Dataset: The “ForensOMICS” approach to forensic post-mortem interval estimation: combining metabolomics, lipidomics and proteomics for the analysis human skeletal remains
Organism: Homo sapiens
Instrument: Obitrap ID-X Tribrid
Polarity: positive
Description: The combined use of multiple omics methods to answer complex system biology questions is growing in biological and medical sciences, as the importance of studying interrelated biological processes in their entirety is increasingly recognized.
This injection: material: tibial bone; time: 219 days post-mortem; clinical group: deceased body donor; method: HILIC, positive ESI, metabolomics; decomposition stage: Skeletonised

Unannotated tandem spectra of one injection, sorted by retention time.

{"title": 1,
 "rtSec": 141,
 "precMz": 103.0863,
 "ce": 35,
 "mz": [86.060],
 "RelativeIntensity": [100]}

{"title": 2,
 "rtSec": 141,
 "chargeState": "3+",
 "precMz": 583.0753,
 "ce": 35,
 "mz": [143.351, 149.467, 152.403, 160.851, 173.462, 177.111, 221.643, 278.075, 282.279, 283.282, 296.389, 299.969, 338.005, 443.630, 502.909, 515.318, 529.026, 538.536, 1033.150],
 "RelativeIntensity": [7, 8, 9, 9, 100, 12, 9, 9, 11, 13, 9, 10, 11, 10, 11, 9, 10, 28, 11]}

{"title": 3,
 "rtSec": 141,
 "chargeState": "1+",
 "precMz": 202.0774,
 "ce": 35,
 "mz": [53.231, 53.381, 56.429, 57.165, 68.628, 68.706, 70.501, 100.751, 112.300, 118.196, 148.831, 161.992, 173.461, 202.077],
 "RelativeIntensity": [3, 3, 3, 3, 3, 3, 3, 3, 3, 3, 3, 3, 40, 100]}

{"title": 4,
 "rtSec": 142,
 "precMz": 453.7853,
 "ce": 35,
 "mz": [73.097, 79.114, 89.059, 100.112, 145.863, 176.037, 177.878, 209.164, 210.149, 226.191, 273.212, 302.671, 318.794, 354.822, 386.789, 435.331],
 "RelativeIntensity": [69, 61, 74, 86, 70, 68, 67, 81, 100, 79, 70, 72, 83, 63, 69, 94]}

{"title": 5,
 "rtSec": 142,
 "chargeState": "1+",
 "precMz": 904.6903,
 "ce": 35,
 "mz": [114.082, 133.086, 218.004, 413.004, 621.898],
 "RelativeIntensity": [41, 100, 63, 68, 75]}

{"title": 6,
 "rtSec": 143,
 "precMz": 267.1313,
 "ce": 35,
 "mz": [59.029, 98.984, 170.835, 267.131],
 "RelativeIntensity": [15, 100, 12, 85]}

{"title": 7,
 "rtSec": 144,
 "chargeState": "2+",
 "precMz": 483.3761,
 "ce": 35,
 "mz": [100.810, 101.179, 115.952, 121.002, 124.303, 133.085, 134.586, 147.341, 147.351, 147.361, 147.371, 147.381, 172.374, 173.462, 184.004, 194.932, 201.982, 204.361, 219.258, 312.922, 340.208, 359.033, 373.237, 397.641, 794.245, 861.406, 905.154, 935.736],
 "RelativeIntensity": [20, 20, 25, 25, 31, 100, 28, 38, 56, 73, 63, 30, 36, 78, 32, 33, 32, 34, 34, 37, 60, 36, 40, 34, 35, 36, 46, 37]}

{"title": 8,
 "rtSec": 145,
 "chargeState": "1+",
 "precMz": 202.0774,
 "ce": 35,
 "mz": [68.092, 72.927, 79.908, 91.095, 123.962, 202.077],
 "RelativeIntensity": [3, 3, 3, 3, 3, 100]}

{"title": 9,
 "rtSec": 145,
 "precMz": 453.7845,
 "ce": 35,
 "mz": [83.085, 89.059, 153.047, 165.027, 172.223, 183.848, 194.177, 209.165, 278.716, 308.808, 318.791, 319.287, 363.788, 395.365, 435.332],
 "RelativeIntensity": [58, 83, 65, 57, 61, 67, 66, 88, 56, 87, 89, 60, 70, 62, 100]}

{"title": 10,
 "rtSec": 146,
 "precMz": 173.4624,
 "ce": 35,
 "mz": [85.871, 124.161],
 "RelativeIntensity": [94, 100]}

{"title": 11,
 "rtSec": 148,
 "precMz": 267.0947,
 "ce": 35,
 "mz": [56.951, 58.897, 62.916, 74.018, 98.984, 124.167, 147.163, 179.117, 196.058, 240.131, 249.196, 267.095],
 "RelativeIntensity": [21, 20, 20, 18, 100, 21, 20, 28, 25, 18, 32, 63]}

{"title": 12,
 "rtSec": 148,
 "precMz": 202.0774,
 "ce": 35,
 "mz": [61.141, 62.436, 71.968, 72.243, 74.884, 78.382, 88.564, 92.469, 100.445, 147.330, 147.341, 147.350, 147.358, 147.368, 147.379, 173.463, 202.077],
 "RelativeIntensity": [4, 3, 3, 3, 3, 3, 3, 3, 3, 3, 3, 7, 8, 4, 3, 7, 100]}

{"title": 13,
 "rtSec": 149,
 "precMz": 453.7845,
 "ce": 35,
 "mz": [89.059, 209.059, 209.164, 210.148, 239.148, 240.151, 246.808, 308.807, 309.966, 312.824, 318.791, 322.785, 368.674, 395.361, 434.965, 435.334, 436.288],
 "RelativeIntensity": [36, 34, 48, 35, 27, 44, 32, 41, 30, 29, 100, 30, 29, 38, 30, 48, 31]}

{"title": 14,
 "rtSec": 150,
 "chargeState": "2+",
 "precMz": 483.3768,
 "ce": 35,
 "mz": [96.784, 97.234, 100.167, 103.634, 106.453, 106.995, 108.328, 114.935, 131.830, 133.085, 159.137, 173.463, 205.010, 230.336, 283.174, 284.177, 299.805, 340.209, 495.222, 671.429],
 "RelativeIntensity": [7, 7, 7, 7, 8, 7, 7, 9, 9, 38, 10, 100, 13, 12, 20, 11, 11, 24, 15, 14]}

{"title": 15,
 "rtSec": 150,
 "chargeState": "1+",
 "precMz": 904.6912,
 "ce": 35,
 "mz": [133.085, 147.020, 151.050, 184.029, 265.209, 548.068, 888.669],
 "RelativeIntensity": [89, 60, 66, 70, 75, 88, 100]}

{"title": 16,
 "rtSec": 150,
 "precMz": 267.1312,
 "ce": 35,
 "mz": [98.984, 139.023, 155.098, 237.161, 249.195, 267.131],
 "RelativeIntensity": [68, 11, 11, 11, 13, 100]}

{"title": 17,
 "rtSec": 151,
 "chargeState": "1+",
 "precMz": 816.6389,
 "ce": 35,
 "mz": [89.059, 90.948, 95.912, 96.071, 100.939, 132.145, 133.085, 134.089, 264.977, 471.789],
 "RelativeIntensity": [49, 34, 35, 32, 34, 51, 100, 54, 76, 62]}

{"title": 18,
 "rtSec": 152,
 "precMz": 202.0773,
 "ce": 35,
 "mz": [55.069, 153.120, 182.872, 202.077],
 "RelativeIntensity": [3, 3, 4, 100]}

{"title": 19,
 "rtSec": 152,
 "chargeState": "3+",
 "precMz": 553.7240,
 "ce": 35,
 "mz": [140.550, 149.107, 153.561, 166.292, 173.458, 173.467, 195.210, 283.175, 299.061, 355.069, 371.101, 373.790, 430.032, 942.521, 1502.858],
 "RelativeIntensity": [13, 14, 13, 14, 100, 25, 15, 21, 25, 29, 24, 16, 18, 18, 18]}

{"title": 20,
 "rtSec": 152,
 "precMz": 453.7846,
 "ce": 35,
 "mz": [87.585, 101.298, 106.410, 143.858, 173.458, 308.805, 318.792, 344.551],
 "RelativeIntensity": [13, 13, 14, 13, 100, 16, 16, 14]}

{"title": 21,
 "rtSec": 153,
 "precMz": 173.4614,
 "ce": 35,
 "mz": [50.482, 50.725, 56.947, 57.226, 65.593, 72.773, 93.183],
 "RelativeIntensity": [83, 87, 89, 95, 94, 100, 93]}

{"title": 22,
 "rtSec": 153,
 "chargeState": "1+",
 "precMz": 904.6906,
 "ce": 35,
 "mz": [115.107, 133.086, 135.148, 139.148, 152.019, 177.930, 184.852, 206.073, 210.795, 800.455, 816.214],
 "RelativeIntensity": [39, 100, 48, 53, 56, 51, 49, 52, 54, 66, 69]}

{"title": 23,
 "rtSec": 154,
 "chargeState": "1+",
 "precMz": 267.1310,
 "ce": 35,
 "mz": [57.963, 98.984, 158.943, 194.131, 253.152, 267.131],
 "RelativeIntensity": [10, 74, 10, 11, 11, 100]}

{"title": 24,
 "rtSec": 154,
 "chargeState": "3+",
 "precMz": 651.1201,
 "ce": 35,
 "mz": [172.267, 173.459, 179.669, 184.468, 206.745, 223.570, 234.841, 245.458, 267.707, 553.538, 722.315, 1145.903, 1196.917, 1260.107, 1863.613],
 "RelativeIntensity": [24, 78, 25, 23, 29, 24, 28, 26, 25, 100, 33, 41, 33, 32, 31]}

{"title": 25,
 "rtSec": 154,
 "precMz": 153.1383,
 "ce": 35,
 "mz": [61.078, 153.138],
 "RelativeIntensity": [13, 100]}

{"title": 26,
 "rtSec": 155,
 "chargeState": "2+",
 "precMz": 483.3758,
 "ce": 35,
 "mz": [99.657, 100.303, 119.458, 124.565, 132.568, 133.085, 136.303, 157.173, 161.202, 166.285, 169.061, 173.460, 177.112, 177.210, 187.348, 283.174, 284.177, 292.972, 311.183, 447.793, 512.693, 908.235],
 "RelativeIntensity": [12, 13, 18, 16, 18, 100, 16, 18, 17, 19, 19, 48, 58, 24, 20, 38, 33, 20, 23, 23, 28, 27]}

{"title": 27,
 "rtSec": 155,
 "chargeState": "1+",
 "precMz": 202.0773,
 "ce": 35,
 "mz": [69.095, 71.921, 134.107, 165.155, 175.200, 202.077],
 "RelativeIntensity": [3, 4, 3, 3, 3, 100]}

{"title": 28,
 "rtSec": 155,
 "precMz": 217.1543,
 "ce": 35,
 "mz": [79.000, 80.999, 122.084, 133.120, 177.224, 196.772, 217.154],
 "RelativeIntensity": [83, 100, 81, 82, 84, 93, 88]}

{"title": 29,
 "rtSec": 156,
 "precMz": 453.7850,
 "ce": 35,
 "mz": [77.909, 120.930, 138.009, 190.193, 239.148, 318.791, 380.408],
 "RelativeIntensity": [78, 72, 69, 80, 91, 100, 72]}

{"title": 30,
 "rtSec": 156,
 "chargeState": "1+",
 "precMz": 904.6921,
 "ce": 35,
 "mz": [133.085, 141.986, 192.073, 206.154, 282.937, 297.931, 371.980, 710.397],
 "RelativeIntensity": [100, 43, 47, 50, 51, 64, 53, 56]}

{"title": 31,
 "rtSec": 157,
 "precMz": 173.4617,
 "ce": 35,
 "mz": [62.935, 73.081, 112.928, 131.923],
 "RelativeIntensity": [77, 100, 84, 87]}

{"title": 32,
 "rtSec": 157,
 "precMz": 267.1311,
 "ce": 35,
 "mz": [61.054, 62.949, 98.984, 130.098, 157.164, 185.924, 243.921, 267.131],
 "RelativeIntensity": [13, 11, 58, 13, 12, 14, 13, 100]}

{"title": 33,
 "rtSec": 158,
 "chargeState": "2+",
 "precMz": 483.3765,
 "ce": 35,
 "mz": [100.071, 100.075, 102.256, 105.494, 105.900, 114.036, 117.333, 122.034, 132.154, 133.085, 147.343, 147.352, 147.363, 147.373, 147.382, 148.867, 155.896, 159.450, 160.711, 162.940, 173.457, 173.464, 177.111, 214.781, 233.912, 269.671, 283.175, 284.178],
 "RelativeIntensity": [21, 20, 25, 21, 23, 25, 27, 30, 28, 100, 39, 61, 62, 40, 32, 31, 32, 33, 32, 31, 36, 44, 62, 36, 35, 38, 46, 39]}

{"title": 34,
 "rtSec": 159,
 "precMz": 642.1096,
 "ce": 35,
 "mz": [85.100, 89.059, 89.112, 107.919, 133.085, 180.994, 244.210, 410.327, 527.168, 637.065],
 "RelativeIntensity": [27, 100, 31, 32, 65, 31, 31, 35, 35, 31]}

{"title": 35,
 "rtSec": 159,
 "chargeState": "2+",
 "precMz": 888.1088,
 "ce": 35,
 "mz": [146.972, 147.344, 147.354, 147.362, 147.370, 147.379, 149.560, 156.943, 162.114, 163.544, 166.994, 173.457, 173.464, 295.439, 297.521, 312.358, 623.992, 730.291, 813.938, 958.607, 1474.796],
 "RelativeIntensity": [41, 46, 67, 90, 56, 37, 45, 53, 52, 48, 41, 56, 100, 62, 50, 54, 53, 54, 53, 59, 63]}

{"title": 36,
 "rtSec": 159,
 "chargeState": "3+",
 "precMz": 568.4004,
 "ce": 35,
 "mz": [173.460, 187.048, 286.228, 325.426, 373.070, 415.072, 551.453, 682.569, 795.484, 997.050, 1387.364, 1447.980, 1493.952],
 "RelativeIntensity": [100, 20, 19, 21, 23, 22, 63, 21, 22, 24, 25, 24, 24]}

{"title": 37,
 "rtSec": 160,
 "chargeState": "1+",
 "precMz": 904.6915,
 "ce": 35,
 "mz": [122.897, 123.166, 133.086, 140.033, 167.026, 173.125, 177.112, 398.127, 398.195, 518.879, 645.672, 757.672],
 "RelativeIntensity": [58, 59, 100, 52, 65, 61, 77, 70, 70, 75, 73, 72]}

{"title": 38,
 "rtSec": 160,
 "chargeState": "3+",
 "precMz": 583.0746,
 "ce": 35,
 "mz": [151.060, 156.976, 161.453, 165.668, 172.395, 173.460, 177.111, 183.190, 187.226, 188.680, 190.525, 203.567, 221.138, 238.395, 309.989, 346.962, 350.630, 377.629, 399.769, 538.536, 1371.356, 1623.540],
 "RelativeIntensity": [29, 39, 33, 33, 34, 100, 35, 30, 29, 33, 28, 33, 33, 35, 34, 34, 33, 34, 36, 71, 41, 43]}

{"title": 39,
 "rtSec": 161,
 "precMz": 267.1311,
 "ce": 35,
 "mz": [64.495, 67.695, 80.204, 98.984, 106.458, 131.629, 163.049, 173.463, 237.554, 267.131],
 "RelativeIntensity": [9, 9, 9, 48, 10, 9, 9, 46, 9, 100]}

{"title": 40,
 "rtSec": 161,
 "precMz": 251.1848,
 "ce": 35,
 "mz": [59.049, 85.035, 95.010, 97.036, 98.984, 131.948, 229.056, 233.164],
 "RelativeIntensity": [100, 18, 16, 14, 80, 16, 15, 21]}

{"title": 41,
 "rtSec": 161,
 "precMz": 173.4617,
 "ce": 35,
 "mz": [91.729, 99.002, 100.360, 104.685, 118.606, 127.172, 147.346, 147.355, 147.365, 147.374, 147.384, 173.463],
 "RelativeIntensity": [45, 43, 46, 49, 41, 42, 63, 100, 95, 58, 60, 99]}

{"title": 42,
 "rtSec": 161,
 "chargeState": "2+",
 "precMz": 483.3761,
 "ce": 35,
 "mz": [97.864, 99.933, 102.678, 114.144, 120.140, 122.096, 133.085, 135.361, 148.790, 151.940, 166.378, 173.459, 173.468, 177.112, 202.341, 221.933, 249.233, 283.838, 289.955, 328.494, 340.208, 388.818, 917.060],
 "RelativeIntensity": [7, 6, 7, 7, 8, 9, 24, 9, 9, 10, 10, 100, 21, 17, 12, 13, 12, 12, 12, 13, 15, 13, 14]}

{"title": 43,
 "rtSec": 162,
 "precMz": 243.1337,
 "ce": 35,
 "mz": [59.060, 70.065, 98.060, 126.091, 143.833, 144.102],
 "RelativeIntensity": [47, 16, 20, 100, 13, 50]}

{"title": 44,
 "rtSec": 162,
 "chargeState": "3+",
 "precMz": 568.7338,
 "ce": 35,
 "mz": [139.747, 155.282, 158.507, 173.461, 177.111, 183.948, 198.226, 308.520, 311.715, 403.421, 483.437, 551.449, 613.344, 658.550, 820.463],
 "RelativeIntensity": [28, 26, 27, 69, 100, 31, 33, 39, 38, 35, 36, 40, 47, 41, 39]}

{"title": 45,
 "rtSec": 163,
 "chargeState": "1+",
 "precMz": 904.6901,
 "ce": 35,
 "mz": [106.898, 115.090, 115.907, 119.144, 133.085, 169.100, 184.195, 212.184, 289.209, 294.200, 388.198, 564.388, 637.807, 857.671],
 "RelativeIntensity": [54, 55, 56, 60, 84, 77, 85, 76, 83, 76, 96, 100, 89, 93]}

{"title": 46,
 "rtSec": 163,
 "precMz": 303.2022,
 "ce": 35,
 "mz": [59.060, 90.880, 239.998, 262.850, 269.297, 278.785],
 "RelativeIntensity": [100, 11, 11, 12, 12, 11]}

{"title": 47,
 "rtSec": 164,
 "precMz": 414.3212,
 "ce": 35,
 "mz": [196.870, 221.089, 258.825, 271.153, 288.928, 315.700, 319.369, 398.802],
 "RelativeIntensity": [54, 47, 43, 100, 51, 45, 55, 47]}

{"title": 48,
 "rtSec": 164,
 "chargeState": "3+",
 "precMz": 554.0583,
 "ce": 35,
 "mz": [167.642, 169.948, 172.396, 173.457, 173.466, 177.112, 196.955, 231.823, 282.357, 283.173, 299.061, 327.087, 354.808, 355.071, 371.101, 384.276, 387.455, 425.611, 504.659, 505.872, 536.462, 788.929],
 "RelativeIntensity": [13, 14, 12, 100, 66, 21, 14, 14, 16, 20, 17, 16, 18, 39, 24, 19, 17, 18, 18, 19, 19, 19]}

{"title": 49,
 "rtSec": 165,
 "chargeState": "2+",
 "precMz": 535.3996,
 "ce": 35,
 "mz": [117.090, 130.981, 133.086, 146.968, 147.263, 147.342, 147.352, 147.360, 147.370, 147.381, 148.273, 155.286, 168.224, 173.462, 175.608, 177.112, 178.743, 179.654, 212.067, 223.111, 227.021, 232.606, 307.692, 358.785, 436.187, 457.738, 471.790, 937.057],
 "RelativeIntensity": [42, 36, 95, 43, 38, 50, 79, 72, 90, 47, 39, 39, 54, 89, 42, 100, 46, 55, 51, 43, 50, 51, 49, 51, 55, 54, 56, 60]}

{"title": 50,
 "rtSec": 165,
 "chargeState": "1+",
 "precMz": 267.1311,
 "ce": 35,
 "mz": [98.930, 98.984, 152.142, 248.763, 267.131],
 "RelativeIntensity": [11, 71, 11, 11, 100]}

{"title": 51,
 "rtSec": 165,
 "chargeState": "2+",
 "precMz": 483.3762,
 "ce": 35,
 "mz": [98.863, 101.605, 102.583, 116.844, 118.596, 133.085, 133.916, 135.006, 173.459, 174.634, 177.111, 177.483, 182.060, 198.075, 221.136, 233.276, 283.175, 284.177, 304.069, 321.189, 332.091, 459.281, 476.044, 489.569, 547.331, 608.380, 764.787, 883.100],
 "RelativeIntensity": [21, 26, 23, 26, 31, 79, 30, 31, 100, 39, 97, 42, 35, 34, 52, 36, 86, 54, 39, 40, 40, 42, 41, 54, 54, 58, 54, 45]}
